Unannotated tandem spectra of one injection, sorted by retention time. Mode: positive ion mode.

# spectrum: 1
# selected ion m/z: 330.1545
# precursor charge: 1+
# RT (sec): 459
	83.067|21
	101.048|30
	117.071|12
	123.138|16
	137.173|8
	145.076|25
	148.125|12
	149.160|10
	186.025|100
	207.118|38
	211.193|25
	229.254|20
	232.223|22
	246.136|14
	248.152|10
	254.271|11
	257.998|11
	260.163|28
	270.237|83
	271.091|20
	274.224|58
	286.175|13
	287.328|15
	288.173|13
	293.807|11
	311.364|58
	312.263|76
	313.225|43
//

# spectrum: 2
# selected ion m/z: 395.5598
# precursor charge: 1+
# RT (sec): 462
	95.080|100
	96.133|9
	154.107|1
	159.148|1
	163.102|1
	167.141|1
	184.041|1
	225.152|1
	227.288|1
	265.127|4
	307.114|1
	313.216|1
	314.188|2
	320.876|1
	335.170|8
	336.179|3
	337.140|4
	338.039|2
	339.108|6
	354.707|2
	359.381|4
	378.269|15
	379.275|2
	386.222|2
//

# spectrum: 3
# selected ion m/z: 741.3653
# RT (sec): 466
	92.947|1
	138.004|1
	184.073|3
	194.160|1
	200.193|1
	229.888|1
	251.086|33
	269.097|3
	279.843|1
	321.128|8
	327.701|1
	337.123|100
	351.138|60
	387.176|2
	425.227|51
	441.200|3
	443.233|4
	451.209|1
	495.271|10
	511.263|55
	521.785|1
	525.279|69
	651.290|5
	659.288|7
	705.084|1
	713.454|1
//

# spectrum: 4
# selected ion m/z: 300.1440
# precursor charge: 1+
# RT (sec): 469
	82.984|6
	170.098|3
	171.187|2
	181.013|5
	188.033|3
	189.178|8
	209.042|7
	215.004|11
	216.063|3
	230.286|9
	231.265|5
	237.293|7
	240.199|10
	242.026|4
	243.297|5
	244.141|4
	254.298|6
	258.125|8
	258.932|3
	264.247|5
	268.317|12
	281.329|5
	282.132|100
	283.229|56
	285.960|4
//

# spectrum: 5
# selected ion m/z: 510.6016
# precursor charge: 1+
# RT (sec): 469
	133.084|6
	134.090|4
	136.106|2
	149.079|1
	150.085|3
	162.111|9
	163.117|50
	164.123|32
	182.032|1
	184.073|8
	190.083|2
	191.090|42
	191.111|2
	192.096|100
	192.117|2
	192.122|2
	193.102|37
	209.122|4
	210.129|72
	211.133|3
	254.132|3
	255.232|3
	300.138|3
	314.126|1
	322.224|4
	492.595|1
	510.599|2
//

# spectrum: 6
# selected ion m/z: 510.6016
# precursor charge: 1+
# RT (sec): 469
	133.055|2
	134.075|2
	149.126|1
	150.126|3
	162.086|4
	163.089|14
	164.111|4
	184.043|10
	190.185|1
	191.090|17
	192.061|40
	193.061|15
	209.070|6
	210.091|100
	211.072|8
	300.167|1
	314.149|1
	322.216|2
	369.359|1
	389.379|2
	464.562|40
	465.245|2
	490.703|3
	492.547|76
	493.381|8
//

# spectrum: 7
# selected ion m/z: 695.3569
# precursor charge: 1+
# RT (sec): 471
	507.208|2
	517.127|4
	527.422|3
	547.517|22
	592.390|3
	636.347|16
	637.696|10
	638.425|3
	649.574|3
	656.543|14
	658.449|29
	659.551|1
	663.410|9
	677.570|4
	678.174|3
	686.658|100
	687.341|5
	688.623|2
	689.701|1
	690.676|10
//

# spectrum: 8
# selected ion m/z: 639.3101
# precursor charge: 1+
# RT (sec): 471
	147.117|1
	337.024|3
	338.027|3
	339.029|2
	393.086|5
	394.089|9
	395.091|7
	470.120|2
	471.123|3
	525.178|3
	526.184|16
	527.186|31
	581.247|1
	582.246|26
	583.248|100
	639.312|15
//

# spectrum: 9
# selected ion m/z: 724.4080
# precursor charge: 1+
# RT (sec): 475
	184.097|11
	404.163|5
	467.397|5
	478.342|10
	481.698|4
	507.454|3
	532.554|8
	533.528|6
	583.536|12
	586.263|4
	637.398|9
	638.296|100
	639.360|5
	647.625|9
	653.464|4
	665.463|24
	666.286|4
	675.449|36
	688.556|6
	690.556|21
	692.489|24
	694.196|10
	694.865|6
	702.325|5
	703.048|5
	706.354|11
	707.635|19
	714.883|12
//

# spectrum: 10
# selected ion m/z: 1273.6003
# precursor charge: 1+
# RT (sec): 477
	469.102|2
	525.143|13
	581.216|38
	637.304|100
	637.952|3
//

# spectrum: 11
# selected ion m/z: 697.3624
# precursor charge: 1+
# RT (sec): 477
	378.674|2
	573.103|1
	637.234|100
	638.281|11
	639.325|2
	641.406|2
	654.648|2
	659.244|33
	660.349|10
	667.585|2
	688.405|12
//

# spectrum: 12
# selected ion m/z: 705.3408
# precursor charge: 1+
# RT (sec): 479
	184.181|12
	419.361|11
	464.228|7
	519.189|9
	556.102|6
	619.305|12
	628.521|7
	637.145|20
	638.297|14
	645.439|19
	646.455|19
	649.095|17
	652.682|6
	654.482|15
	656.496|9
	657.536|8
	659.416|20
	660.302|24
	661.511|12
	663.398|11
	666.849|9
	668.766|23
	675.283|31
	677.166|35
	684.354|6
	687.361|26
	688.487|15
	696.798|100
//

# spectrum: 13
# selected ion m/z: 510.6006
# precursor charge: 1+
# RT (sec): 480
	133.084|5
	134.090|4
	136.106|2
	149.079|2
	150.085|4
	151.091|1
	162.111|8
	163.117|48
	164.123|33
	165.128|1
	173.079|1
	184.074|7
	190.083|2
	191.090|40
	191.111|1
	192.096|100
	192.117|2
	193.102|36
	194.106|1
	209.122|2
	210.129|57
	211.134|2
//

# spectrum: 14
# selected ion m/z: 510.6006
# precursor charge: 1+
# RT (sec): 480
	133.058|2
	134.066|1
	149.085|2
	150.063|3
	162.134|4
	163.123|14
	164.173|4
	184.078|4
	190.112|1
	191.091|18
	192.070|38
	193.059|15
	209.093|7
	210.115|100
	211.081|7
	389.391|2
	390.482|2
	464.557|38
	490.692|5
	491.600|44
	492.534|62
	493.533|1
//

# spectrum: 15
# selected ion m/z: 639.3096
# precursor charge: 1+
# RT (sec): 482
	337.023|3
	338.027|3
	339.029|2
	393.087|5
	394.090|8
	395.092|7
	470.122|2
	471.122|3
	525.176|3
	526.184|14
	527.186|31
	581.244|2
	582.246|23
	583.249|100
	639.311|15
//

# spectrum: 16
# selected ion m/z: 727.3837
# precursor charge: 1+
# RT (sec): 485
	110.842|2
	113.104|2
	183.947|2
	283.109|3
	313.119|5
	354.917|2
	369.182|35
	370.185|3
	469.096|5
	525.155|3
	557.207|17
	557.528|2
	560.293|2
	573.599|2
	613.269|76
	614.271|13
	669.331|100
	670.338|19
	695.870|2
	727.385|7
//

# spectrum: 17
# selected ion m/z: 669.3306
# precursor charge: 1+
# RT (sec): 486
	369.282|11
	557.271|11
	612.757|4
	613.390|100
//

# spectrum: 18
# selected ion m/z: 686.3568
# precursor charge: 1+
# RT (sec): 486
	101.059|2
	107.906|1
	133.890|1
	142.984|1
	174.031|6
	184.073|2
	189.032|4
	226.063|13
	230.094|25
	241.062|14
	245.094|24
	282.124|2
	286.158|2
	313.120|2
	356.202|2
	369.182|14
	386.209|100
	401.090|2
	401.208|75
	413.957|1
	457.152|7
	526.146|2
	557.209|6
	584.111|1
	613.267|15
	660.117|2
	669.331|12
//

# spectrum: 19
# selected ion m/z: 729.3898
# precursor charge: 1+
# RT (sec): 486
	100.112|2
	106.893|2
	155.029|2
	181.026|3
	214.132|3
	231.870|2
	287.360|2
	310.928|3
	313.120|5
	349.113|3
	369.182|29
	370.186|31
	371.189|8
	407.353|3
	413.881|3
	427.892|3
	449.358|3
	469.091|3
	557.205|5
	558.210|19
	559.214|10
	613.269|25
	614.272|84
	615.276|52
	650.217|3
	669.331|16
	670.334|100
	671.338|75
//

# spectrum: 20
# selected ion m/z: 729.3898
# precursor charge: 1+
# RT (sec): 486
	669.488|24
	670.345|100
	671.275|29
//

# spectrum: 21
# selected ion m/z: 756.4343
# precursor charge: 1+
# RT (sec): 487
	126.036|5
	171.853|6
	249.752|5
	261.249|6
	284.742|5
	320.359|5
	369.183|33
	376.061|5
	410.499|6
	422.211|5
	549.034|5
	557.210|14
	613.267|71
	669.331|100
	741.075|6
	748.131|5
//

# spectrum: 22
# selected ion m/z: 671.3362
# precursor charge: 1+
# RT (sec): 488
	181.026|20
	182.030|6
	183.030|2
	189.031|3
	227.047|2
	245.094|6
	246.097|4
	283.109|9
	284.113|8
	285.116|3
	313.120|19
	314.124|21
	315.126|10
	340.175|2
	354.190|2
	369.183|48
	370.186|72
	371.188|43
	384.203|2
	502.147|3
	503.149|3
	557.207|7
	558.210|36
	559.212|44
	613.267|5
	614.272|54
	615.276|100
	671.339|56
//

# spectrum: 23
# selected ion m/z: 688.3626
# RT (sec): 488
	370.205|1
	386.224|1
	387.136|3
	388.354|4
	401.312|3
	402.179|5
	403.266|3
	632.359|1
	670.698|8
	671.373|100
//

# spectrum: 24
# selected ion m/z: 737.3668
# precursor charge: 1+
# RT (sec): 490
	181.026|8
	189.031|1
	227.047|1
	245.094|4
	283.109|7
	313.120|17
	339.172|3
	353.188|2
	369.182|71
	383.199|2
	501.145|2
	557.206|41
	613.268|100
	669.331|71
//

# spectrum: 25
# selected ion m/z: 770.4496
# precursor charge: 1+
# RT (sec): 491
	669.344|100
	670.491|3
	671.430|2
	712.402|1
//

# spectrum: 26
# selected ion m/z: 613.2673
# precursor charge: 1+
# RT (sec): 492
	147.117|2
	175.016|5
	181.026|47
	182.030|2
	189.031|13
	227.047|11
	231.079|3
	239.047|4
	241.063|5
	245.094|12
	246.098|1
	257.058|6
	283.110|24
	284.113|4
	295.110|2
	297.126|7
	313.120|99
	314.124|16
	327.136|7
	328.140|1
	339.173|2
	369.183|100
	370.187|21
	501.145|11
	502.148|3
	557.208|65
	558.211|20
	613.271|32
//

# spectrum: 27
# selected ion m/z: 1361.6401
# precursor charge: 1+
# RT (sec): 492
	97.059|5
	106.874|6
	165.831|6
	173.878|6
	251.828|5
	323.942|5
	350.216|5
	484.105|7
	574.318|5
	609.009|6
	691.315|63
	692.316|100
	693.320|67
	779.064|6
	884.223|5
	890.149|5
	1076.114|5
	1170.172|6
	1324.290|6
	1339.115|7
//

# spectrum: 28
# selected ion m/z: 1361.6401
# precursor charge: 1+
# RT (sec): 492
	691.342|68
	692.303|100
	693.277|59
//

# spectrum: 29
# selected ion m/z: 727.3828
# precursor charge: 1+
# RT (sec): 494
	97.037|5
	97.867|4
	211.086|4
	307.761|5
	369.183|30
	425.758|5
	557.204|13
	613.268|78
	648.179|5
	669.331|100
	722.741|5
//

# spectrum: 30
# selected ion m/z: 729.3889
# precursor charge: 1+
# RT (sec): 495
	669.395|19
	670.376|100
	671.361|40
//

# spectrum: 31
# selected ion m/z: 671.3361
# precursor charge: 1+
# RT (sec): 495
	181.026|22
	182.029|6
	183.030|2
	189.031|3
	227.047|3
	245.094|8
	246.097|5
	283.109|9
	284.112|9
	285.115|2
	313.120|22
	314.123|22
	315.126|9
	340.175|2
	354.191|2
	369.182|59
	370.186|81
	371.188|45
	384.202|3
	502.148|4
	503.151|2
	557.206|11
	558.210|47
	559.212|42
	613.268|8
	614.272|73
	615.275|100
	671.338|56
//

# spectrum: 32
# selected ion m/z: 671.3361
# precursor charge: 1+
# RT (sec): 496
	369.186|4
	370.170|6
	371.179|2
	557.162|2
	558.215|7
	559.173|4
	613.556|18
	614.363|100
	615.205|54
//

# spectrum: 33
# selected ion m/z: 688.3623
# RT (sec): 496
	136.156|51
	149.194|50
	152.841|56
	222.815|59
	375.437|52
	410.006|73
	521.749|50
	557.190|100
	604.226|60
//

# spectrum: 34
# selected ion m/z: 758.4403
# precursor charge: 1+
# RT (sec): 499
	283.232|1
	540.098|1
	669.381|29
	670.363|100
	671.332|45
	672.117|1
	673.544|1
	698.318|2
	699.442|1
	700.562|1
	702.440|1
	715.682|1
	722.085|1
	740.553|2
	741.560|3
//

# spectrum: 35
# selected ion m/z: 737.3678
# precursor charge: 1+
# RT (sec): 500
	181.026|4
	245.093|3
	283.109|4
	313.119|11
	339.171|2
	353.186|1
	369.182|55
	383.196|2
	501.144|1
	557.206|32
	613.268|99
	669.331|100
//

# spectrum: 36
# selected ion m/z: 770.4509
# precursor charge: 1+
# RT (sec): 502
	423.160|5
	552.178|18
	564.340|5
	580.218|4
	610.253|18
	628.194|4
	641.041|5
	649.162|4
	669.350|100
	670.591|4
	684.860|4
	686.029|6
	695.290|3
	697.466|4
	702.429|5
	707.374|4
	708.651|3
	710.459|11
	711.324|16
	712.371|17
	713.585|3
	726.351|3
	727.522|8
	734.025|8
	735.135|6
	738.527|11
	752.503|6
	753.367|5
//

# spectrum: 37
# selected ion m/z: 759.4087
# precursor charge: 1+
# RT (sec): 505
	189.031|5
	241.062|14
	242.066|4
	245.094|25
	246.097|6
	301.157|4
	302.160|1
	315.136|2
	345.145|1
	371.198|4
	372.201|1
	401.209|100
	402.212|59
	681.065|1
	693.317|3
	694.319|3
	701.359|6
	702.361|12
	726.664|1
//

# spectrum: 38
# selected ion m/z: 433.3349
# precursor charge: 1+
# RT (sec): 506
	120.081|2
	133.084|3
	133.108|3
	134.090|4
	136.106|4
	162.110|20
	163.095|4
	163.117|64
	164.101|4
	166.086|2
	173.079|2
	174.085|2
	190.105|3
	191.090|2
	191.112|8
	192.096|4
	204.099|6
	205.105|100
	206.111|95
	222.132|1
	223.138|60
	372.309|6
	373.315|22
	414.320|2
	415.329|3
	433.333|1
//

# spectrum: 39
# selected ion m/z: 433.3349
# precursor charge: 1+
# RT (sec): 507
	133.112|2
	163.132|2
	166.073|2
	204.151|1
	205.107|14
	206.102|13
	223.138|100
	372.305|5
	373.313|16
	400.360|20
	401.320|62
	414.346|9
	415.353|20
	416.193|1
//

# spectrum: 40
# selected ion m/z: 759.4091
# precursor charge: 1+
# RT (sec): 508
	189.031|4
	241.063|9
	245.094|18
	297.123|2
	301.156|4
	315.142|1
	345.143|3
	361.075|1
	371.196|3
	401.208|100
	411.277|1
	460.906|1
	669.424|1
	693.311|1
	701.359|12
//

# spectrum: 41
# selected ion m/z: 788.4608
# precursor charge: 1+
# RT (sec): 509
	106.915|2
	189.031|8
	193.913|2
	241.062|13
	245.094|22
	301.160|3
	308.838|2
	359.113|2
	371.199|3
	378.909|2
	398.897|2
	401.208|100
	416.666|2
	695.321|4
	701.360|5
	706.437|2
//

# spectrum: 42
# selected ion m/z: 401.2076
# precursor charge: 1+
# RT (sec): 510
	189.049|31
	241.070|6
	245.085|100
	301.105|5
	345.148|5
	401.208|34
//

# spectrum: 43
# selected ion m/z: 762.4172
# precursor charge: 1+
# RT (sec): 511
	141.114|5
	157.205|5
	181.019|5
	188.168|5
	189.029|10
	212.040|6
	214.095|7
	241.062|15
	242.067|9
	245.094|21
	246.098|15
	288.762|6
	349.021|6
	361.873|6
	373.202|7
	390.271|5
	396.406|5
	401.208|54
	402.212|100
	403.215|89
	404.216|15
	658.153|7
	693.317|39
	694.319|31
	695.315|33
	696.322|12
	703.364|16
	704.359|11
//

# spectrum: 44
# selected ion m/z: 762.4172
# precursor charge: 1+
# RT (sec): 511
	701.546|1
	702.635|20
	703.427|100
	704.350|16
//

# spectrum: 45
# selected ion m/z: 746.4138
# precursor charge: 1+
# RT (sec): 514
	189.031|5
	241.062|13
	245.094|21
	297.125|1
	301.156|3
	315.136|1
	345.146|2
	371.198|4
	401.209|100
	402.212|3
	645.297|1
	701.358|10
//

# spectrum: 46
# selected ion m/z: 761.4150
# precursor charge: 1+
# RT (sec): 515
	126.003|4
	150.063|5
	189.030|7
	189.112|4
	206.252|4
	241.063|11
	245.093|21
	246.096|11
	267.700|5
	281.743|6
	310.674|5
	350.367|4
	369.271|4
	401.209|81
	402.211|100
	403.214|29
	461.224|4
	465.535|4
	540.015|5
	564.974|5
	585.809|4
	646.297|6
	693.315|9
	695.302|7
	702.356|15
	730.259|4
//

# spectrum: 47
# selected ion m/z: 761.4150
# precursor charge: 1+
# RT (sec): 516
	701.442|12
	702.341|100
	703.308|44
//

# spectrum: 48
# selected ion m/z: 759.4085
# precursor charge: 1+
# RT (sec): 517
	189.031|3
	241.062|10
	245.094|17
	250.921|1
	258.057|1
	301.155|3
	345.144|2
	349.963|1
	360.309|1
	371.199|4
	401.209|100
	442.939|1
	505.683|1
	645.285|2
	655.641|1
	689.426|1
	690.024|1
	701.359|14
	710.701|1
//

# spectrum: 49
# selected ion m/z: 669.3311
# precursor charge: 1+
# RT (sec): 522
	147.117|1
	175.016|1
	181.027|21
	189.032|4
	227.048|4
	231.079|1
	239.047|2
	241.063|2
	245.094|9
	257.058|2
	283.110|14
	284.113|1
	295.110|2
	297.126|2
	313.121|33
	314.124|4
	327.137|2
	339.173|3
	353.189|3
	369.183|100
	370.187|15
	383.199|4
	501.145|4
	557.208|53
	558.211|11
	613.271|86
	614.274|21
	669.333|38
//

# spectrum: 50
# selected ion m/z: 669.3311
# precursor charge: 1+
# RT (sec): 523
	368.957|1
	369.653|14
	557.355|16
	558.385|1
	612.763|7
	613.457|100
//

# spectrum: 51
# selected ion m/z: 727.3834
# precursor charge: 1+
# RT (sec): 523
	147.116|1
	184.073|7
	189.163|2
	239.032|31
	240.035|1
	245.093|3
	295.109|2
	313.120|4
	369.182|13
	370.188|2
	371.125|29
	372.127|3
	427.188|100
	428.191|20
	429.196|3
	557.207|7
	558.201|1
	613.268|27
	614.274|6
	615.213|13
	616.217|3
	651.323|1
	661.285|2
	669.331|25
	670.335|8
	671.273|20
	672.279|5
	683.352|2
//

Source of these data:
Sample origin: Homo sapiens
MS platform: LTQ Velos ETD
Method: lipidomics LC-MS/MS positive mode
Clinical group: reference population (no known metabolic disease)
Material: cerebrospinal fluid
Project: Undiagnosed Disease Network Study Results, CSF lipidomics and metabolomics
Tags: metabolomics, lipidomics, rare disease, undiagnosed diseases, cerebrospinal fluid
